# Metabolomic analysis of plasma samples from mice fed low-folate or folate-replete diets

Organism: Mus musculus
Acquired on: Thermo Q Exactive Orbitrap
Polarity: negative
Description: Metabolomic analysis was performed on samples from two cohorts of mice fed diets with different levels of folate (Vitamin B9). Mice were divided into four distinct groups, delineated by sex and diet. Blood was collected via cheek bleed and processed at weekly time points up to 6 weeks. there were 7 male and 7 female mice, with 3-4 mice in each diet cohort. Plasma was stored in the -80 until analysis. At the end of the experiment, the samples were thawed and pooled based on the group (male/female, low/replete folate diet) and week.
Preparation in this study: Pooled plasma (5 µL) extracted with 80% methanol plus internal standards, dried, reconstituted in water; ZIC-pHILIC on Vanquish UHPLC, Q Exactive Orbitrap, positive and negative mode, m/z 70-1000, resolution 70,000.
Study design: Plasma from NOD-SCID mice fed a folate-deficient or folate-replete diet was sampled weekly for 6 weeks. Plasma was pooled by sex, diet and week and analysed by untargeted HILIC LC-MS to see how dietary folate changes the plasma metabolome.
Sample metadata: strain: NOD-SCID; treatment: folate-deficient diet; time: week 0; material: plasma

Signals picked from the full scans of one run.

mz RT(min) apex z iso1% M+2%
325.042 7.26 2.7e5 1 16 -
281.115 7.26 2.3e5 1 14 -
239.959 7.26 2.3e5 - - -
137.061 7.26 1.2e5 - - -
252.023 7.26 1.0e5 - - -
340.071 7.26 7.5e4 - - -
261.062 7.26 7.3e4 - - -
349.008 7.26 6.7e4 - - -
188.982 7.26 4.7e4 - - -
362.052 7.26 4.3e4 - - -
191.020 7.28 5.1e5 1 7 -
173.008 7.28 4.6e5 - - -
253.020 7.28 3.9e5 - - -
330.997 7.28 2.3e5 1 14 -
213.001 7.28 1.7e5 - - -
362.115 7.28 1.0e5 - - -
215.057 7.28 9.4e4 - - -
408.975 7.28 6.5e4 - - -
257.104 7.28 5.9e4 - - -
145.015 7.28 5.7e4 - - -
152.987 7.28 4.9e4 - - -
634.182 7.28 4.6e4 - - -
432.938 7.28 4.4e4 - - -
228.975 7.30 4.3e4 - - -
470.010 7.32 5.3e4 - - -
301.079 7.32 4.3e4 - - -
122.976 7.34 1.1e5 - - -
213.077 7.34 7.5e4 - - -
288.146 7.34 5.0e4 - - -
216.088 7.34 5.0e4 - - -
390.982 7.34 4.7e4 - - -
282.085 7.36 3.0e5 1 16 -
250.072 7.36 2.1e5 - - -
181.037 7.36 1.6e5 - - -
151.033 7.36 1.2e5 - - -
305.030 7.36 8.9e4 - - -
304.067 7.36 4.7e4 - - -
227.093 7.38 1.2e5 - - -
471.101 7.38 5.6e4 - - -
169.087 7.38 4.7e4 - - -
364.085 7.40 4.4e4 - - -
125.097 7.42 3.0e5 1 10 -
315.073 7.42 2.2e5 - - -
209.080 7.42 1.6e5 - - -
155.047 7.42 1.6e5 - - -
194.906 7.42 9.8e4 - - -
202.073 7.42 8.5e4 - - -
184.062 7.42 7.3e4 - - -
174.978 7.42 5.7e4 - - -
277.130 7.44 2.6e5 - - -
326.962 7.44 1.4e5 - - -
404.939 7.44 1.3e5 - - -
227.104 7.44 4.8e4 - - -
345.024 7.44 4.8e4 - - -
249.072 7.44 4.4e4 - - -
93.045 7.46 1.8e5 - - -
493.033 7.46 6.1e4 - - -
254.016 7.46 5.2e4 - - -
275.150 7.46 4.3e4 - - -
247.119 7.48 5.5e5 1 15 -
300.040 7.48 2.6e5 - - -
251.102 7.48 1.5e5 - - -
325.145 7.48 6.2e4 - - -
172.047 7.48 4.6e4 - - -
288.022 7.50 1.2e5 - - -
257.115 7.50 9.7e4 - - -
275.114 7.50 6.1e4 - - -
119.067 7.50 4.5e4 - - -
221.801 7.54 2.0e5 - - -
485.288 7.54 1.7e5 1 34 -
239.093 7.54 7.5e4 - - -
361.075 7.56 7.4e4 - - -
286.130 7.56 6.9e4 - - -
209.091 7.56 6.9e4 - - -
317.113 7.56 5.0e4 - - -
411.091 7.56 4.7e4 - - -
261.135 7.58 3.9e5 1 15 -
223.799 7.58 2.7e5 - - -
209.067 7.58 1.1e5 - - -
181.018 7.58 5.8e4 - - -
202.109 7.58 4.3e4 - - -
291.145 7.60 9.0e4 - - -
295.096 7.60 7.2e4 - - -
869.518 7.60 4.6e4 - - -
180.057 7.62 5.1e4 - - -
966.467 7.64 1.2e5 - - -
869.719 7.64 1.1e5 - - -
966.244 7.64 9.2e4 - - -
413.999 7.64 9.0e4 - - -
413.137 7.64 6.2e4 - - -
151.062 7.66 2.3e5 - - -
249.008 7.66 2.2e5 - - -
292.892 7.66 1.2e5 - - -
157.051 7.66 1.1e5 - - -
333.013 7.66 1.0e5 - - -
300.109 7.66 9.8e4 - - -
271.094 7.66 9.4e4 - - -
273.118 7.66 5.7e4 - - -
258.015 7.66 4.9e4 - - -
163.040 7.68 1.7e5 - - -
432.010 7.68 1.3e5 - - -
308.013 7.68 6.6e4 - - -
228.125 7.68 5.3e4 - - -
217.120 7.70 3.2e5 1 8 -
287.125 7.70 2.9e5 1 15 -
401.183 7.70 2.4e5 - - -
242.041 7.70 1.8e5 - - -
138.023 7.70 1.7e5 - - -
269.115 7.70 1.6e5 - - -
405.105 7.70 1.5e5 1 29 -
409.125 7.70 1.3e5 - - -
966.355 7.70 1.2e5 3 125 -
886.560 7.70 1.1e5 - - -
795.242 7.70 1.1e5 1 47 -
966.800 7.70 1.1e5 - - -
869.819 7.70 1.0e5 - - -
119.050 7.70 7.5e4 - - -
310.130 7.70 7.1e4 - - -
369.111 7.70 6.8e4 - - -
967.133 7.70 5.3e4 - - -
421.079 7.70 5.1e4 - - -
431.107 7.70 4.7e4 - - -
596.208 7.70 4.5e4 - - -
212.076 7.72 3.0e5 - - -
403.178 7.72 1.8e5 - - -
399.097 7.72 1.6e5 1 20 -
966.911 7.72 1.2e5 - - -
415.133 7.72 1.1e5 - - -
218.023 7.72 1.1e5 - - -
258.135 7.72 1.0e5 - - -
594.212 7.72 8.0e4 - - -
342.044 7.72 7.1e4 - - -
869.619 7.72 7.0e4 - - -
172.071 7.72 6.6e4 - - -
604.239 7.72 6.0e4 - - -
392.147 7.72 5.9e4 - - -
269.000 7.72 5.7e4 - - -
442.037 7.72 5.6e4 - - -
363.056 7.72 5.4e4 - - -
362.019 7.72 4.5e4 - - -
805.268 7.72 4.3e4 - - -
168.078 7.74 3.6e5 1 7 -
189.091 7.74 3.2e5 - - -
274.130 7.74 1.9e5 1 13 -
141.067 7.74 1.6e5 - - -
142.999 7.74 1.5e5 - - -
302.056 7.74 6.5e4 - - -
220.047 7.74 5.4e4 - - -
251.070 7.74 5.3e4 - - -
396.866 7.74 4.9e4 - - -
204.088 7.74 4.3e4 - - -
179.057 7.76 5.1e5 1 20 9
232.925 7.76 5.0e5 - - -
272.114 7.76 4.7e5 - - -
302.136 7.76 2.8e5 1 14 -
286.971 7.76 2.2e5 - - -
119.035 7.76 2.1e5 - - -
208.993 7.76 2.0e5 - - -
253.020 7.76 9.4e4 - - -
304.981 7.76 7.8e4 - - -
243.088 7.76 7.7e4 - - -
233.925 7.76 7.2e4 - - -
285.974 7.76 6.0e4 - - -
155.002 7.78 8.7e4 - - -
252.069 7.78 7.8e4 - - -
968.245 7.78 5.6e4 - - -
284.126 7.78 5.5e4 - - -
207.997 7.78 5.2e4 - - -
237.041 7.78 4.3e4 - - -
212.024 7.80 3.5e5 1 7 -
373.188 7.80 1.6e5 1 19 -
88.041 7.80 7.1e4 - - -
324.073 7.82 1.8e5 1 19 -
870.019 7.82 6.8e4 - - -
966.578 7.84 1.5e5 - - -
288.109 7.84 8.2e4 - - -
215.093 7.85 5.4e5 1 8 -
341.173 7.85 1.2e5 1 17 -
869.919 7.85 1.1e5 - - -
351.200 7.85 5.9e4 - - -
967.023 7.87 7.2e4 - - -
178.055 7.87 6.0e4 - - -
870.119 7.87 4.2e4 - - -
217.072 7.89 7.1e4 - - -
145.062 7.89 6.2e4 - - -
141.092 7.89 5.1e4 - - -
333.043 7.89 5.1e4 - - -
277.130 7.91 2.7e5 - - -
216.088 7.91 9.2e4 - - -
471.272 7.91 8.3e4 - - -
101.025 7.93 4.9e5 - - -
193.072 7.93 4.9e5 1 8 -
290.068 7.93 8.4e4 - - -
329.147 7.93 7.7e4 - - -
185.082 7.93 7.6e4 - - -
160.098 7.93 6.7e4 - - -
225.038 7.93 6.4e4 - - -
222.099 7.95 3.1e5 1 9 -
73.030 7.95 1.1e5 - - -
141.017 7.95 7.9e4 - - -
262.130 7.95 6.6e4 - - -
283.069 7.97 9.5e4 - - -
146.083 7.97 8.1e4 - - -
116.035 7.97 6.3e4 - - -
327.160 7.97 6.0e4 - - -
83.014 7.97 4.4e4 - - -
167.014 7.99 1.5e5 - - -
158.119 7.99 8.4e4 - - -
173.046 7.99 8.1e4 - - -
154.063 7.99 7.7e4 - - -
246.982 7.99 5.1e4 - - -
99.045 7.99 4.4e4 - - -
242.115 8.01 7.2e4 - - -
229.109 8.03 7.3e4 - - -
224.057 8.05 4.8e4 - - -
299.069 8.05 4.3e4 - - -
244.119 8.07 4.5e5 1 12 -
313.068 8.07 2.4e5 1 16 -
230.104 8.07 1.2e5 - - -
245.103 8.07 1.0e5 - - -
425.037 8.09 9.1e4 - - -
209.067 8.09 7.8e4 - - -
347.059 8.11 3.5e5 1 12 7
177.077 8.11 1.6e5 - - -
171.042 8.11 6.9e4 - - -
228.932 8.11 5.9e4 - - -
174.091 8.11 4.6e4 - - -
195.075 8.13 4.4e5 1 7 -
131.083 8.13 1.2e5 - - -
155.947 8.13 1.0e5 - - -
310.903 8.13 8.1e4 - - -
235.068 8.13 7.7e4 - - -
369.176 8.13 7.4e4 - - -
114.020 8.13 7.3e4 - - -
140.978 8.13 4.6e4 - - -
301.041 8.13 4.4e4 - - -
132.030 8.15 3.9e5 1 7 -
201.125 8.15 2.0e5 - - -
137.987 8.15 8.6e4 - - -
342.120 8.15 8.0e4 - - -
384.182 8.15 7.1e4 - - -
194.940 8.17 8.0e4 - - -
220.083 8.17 7.5e4 - - -
74.994 8.17 5.1e4 - - -
228.088 8.19 1.2e5 - - -
157.087 8.19 9.7e4 - - -
122.968 8.19 8.5e4 - - -
273.029 8.19 5.1e4 - - -
180.959 8.19 4.8e4 - - -
320.896 8.19 4.3e4 - - -
144.031 8.21 1.7e5 - - -
236.078 8.21 1.2e5 - - -
102.056 8.21 8.7e4 - - -
162.961 8.21 7.5e4 - - -
308.996 8.21 6.9e4 - - -
360.122 8.21 5.8e4 - - -
186.114 8.23 2.5e5 - - -
338.005 8.23 2.4e5 1 12 15
386.973 8.23 7.9e4 - - -
204.031 8.23 6.6e4 - - -
171.078 8.23 6.5e4 - - -
134.973 8.23 5.2e4 - - -
290.089 8.23 5.2e4 - - -
186.021 8.25 6.5e4 - - -
264.920 8.25 5.9e4 - - -
204.914 8.25 5.6e4 - - -
266.918 8.25 4.9e4 - - -
170.053 8.25 4.3e4 - - -
287.053 8.27 4.2e5 1 15 -
111.020 8.27 1.9e5 - - -
255.954 8.27 6.2e4 - - -
239.104 8.27 5.9e4 - - -
887.721 8.27 5.3e4 - - -
202.072 8.27 5.1e4 - - -
167.013 8.29 1.5e5 - - -
140.072 8.29 1.2e5 - - -
341.147 8.29 7.0e4 - - -
214.073 8.29 6.5e4 - - -
329.125 8.29 5.1e4 - - -
525.035 8.29 5.0e4 - - -
124.015 8.31 1.1e5 - - -
396.972 8.31 6.5e4 - - -
152.996 8.31 5.2e4 - - -
739.765 8.31 5.0e4 - - -
359.099 8.31 5.0e4 - - -
262.014 8.31 4.4e4 - - -
204.977 8.31 4.3e4 - - -
111.082 8.33 1.0e5 - - -
338.052 8.33 9.9e4 - - -
229.072 8.33 7.8e4 - - -
195.064 8.33 7.5e4 - - -
90.971 8.33 6.3e4 - - -
86.037 8.33 6.1e4 - - -
987.024 8.33 4.6e4 - - -
287.125 8.33 4.2e4 - - -
233.103 8.35 5.3e5 1 11 -
168.019 8.35 4.5e5 1 5 -
245.115 8.35 3.7e5 1 13 18
357.032 8.35 3.2e5 - - -
166.014 8.35 3.0e5 - - -
195.051 8.35 2.8e5 - - -
78.919 8.35 2.2e5 - - -
182.032 8.35 1.8e5 - - -
249.782 8.35 1.7e5 - - -
231.088 8.35 1.3e5 - - -
207.051 8.35 1.3e5 - - -
251.780 8.35 1.1e5 - - -
227.115 8.35 9.9e4 - - -
378.110 8.35 9.3e4 - - -
133.014 8.35 7.5e4 - - -
369.029 8.35 6.4e4 - - -
359.172 8.35 5.4e4 - - -
253.093 8.37 1.2e5 - - -
986.580 8.37 1.0e5 3 100 -
247.784 8.37 8.6e4 - - -
207.001 8.37 6.3e4 - - -
359.049 8.37 5.3e4 - - -
122.073 8.37 5.1e4 - - -
158.851 8.37 5.0e4 - - -
165.006 8.37 4.6e4 - - -
167.852 8.39 5.2e5 - - -
347.048 8.39 2.3e5 - - -
167.030 8.39 1.8e5 - - -
211.002 8.39 1.7e5 - - -
258.783 8.39 1.1e5 - - -
807.109 8.39 9.9e4 - - -
887.921 8.39 8.9e4 2 55 -
260.781 8.39 8.3e4 - - -
313.696 8.39 6.9e4 - - -
806.927 8.39 6.2e4 - - -
333.069 8.39 6.1e4 - - -
167.033 8.39 5.2e4 - - -
413.072 8.39 4.8e4 - - -
241.131 8.39 4.6e4 - - -
160.850 8.39 4.3e4 - - -
316.982 8.41 3.7e5 1 11 6
171.848 8.41 2.2e5 - - -
269.746 8.41 2.1e5 - - -
163.025 8.41 1.7e5 - - -
888.021 8.41 1.3e5 - - -
352.656 8.41 1.3e5 - - -
265.750 8.41 1.2e5 - - -
191.056 8.41 1.2e5 - - -
350.657 8.41 1.1e5 - - -
354.655 8.41 1.0e5 - - -
103.004 8.41 9.3e4 - - -
807.383 8.41 9.2e4 - - -
256.785 8.41 7.3e4 - - -
331.054 8.41 7.1e4 - - -
271.744 8.41 6.2e4 - - -
986.803 8.41 6.0e4 - - -
333.996 8.41 5.5e4 - - -
739.933 8.41 5.3e4 - - -
349.659 8.41 5.2e4 - - -
740.183 8.41 4.8e4 - - -
216.998 8.41 4.6e4 - - -
132.868 8.43 5.2e5 - - -
245.043 8.43 5.2e5 1 7 -
220.767 8.43 4.2e5 - - -
270.946 8.43 3.8e5 1 10 106
303.059 8.43 3.6e5 1 15 -
154.018 8.43 3.6e5 - - -
267.748 8.43 2.2e5 - - -
97.004 8.43 2.1e5 - - -
226.761 8.43 1.7e5 - - -
325.041 8.43 1.2e5 - - -
346.163 8.43 1.0e5 - - -
315.985 8.43 9.4e4 - - -
807.292 8.43 9.0e4 - - -
270.927 8.43 7.4e4 - - -
348.658 8.43 6.8e4 - - -
299.013 8.43 5.7e4 - - -
353.656 8.43 5.4e4 - - -
548.151 8.43 5.1e4 - - -
310.705 8.43 5.1e4 - - -
353.037 8.43 4.5e4 - - -
239.004 8.45 5.5e5 - - -
125.900 8.45 4.2e5 - - -
246.948 8.45 3.9e5 1 8 101
181.072 8.45 3.1e5 1 8 -
337.063 8.45 3.1e5 - - -
325.095 8.45 2.6e5 - - -
368.125 8.45 2.4e5 - - -
334.992 8.45 2.1e5 - - -
322.083 8.45 1.8e5 - - -
75.009 8.45 1.6e5 - - -
238.008 8.45 1.5e5 - - -
179.019 8.45 1.4e5 - - -
315.056 8.45 1.4e5 - - -
394.959 8.45 9.1e4 - - -
135.025 8.45 8.9e4 - - -
346.081 8.45 7.3e4 - - -
332.126 8.45 7.2e4 - - -
324.083 8.45 7.2e4 - - -
324.099 8.45 5.9e4 - - -
157.012 8.45 4.6e4 - - -
257.734 8.47 4.2e5 - - -
259.732 8.47 4.1e5 - - -
302.683 8.47 4.1e5 - - -
306.679 8.47 4.0e5 1 11 47
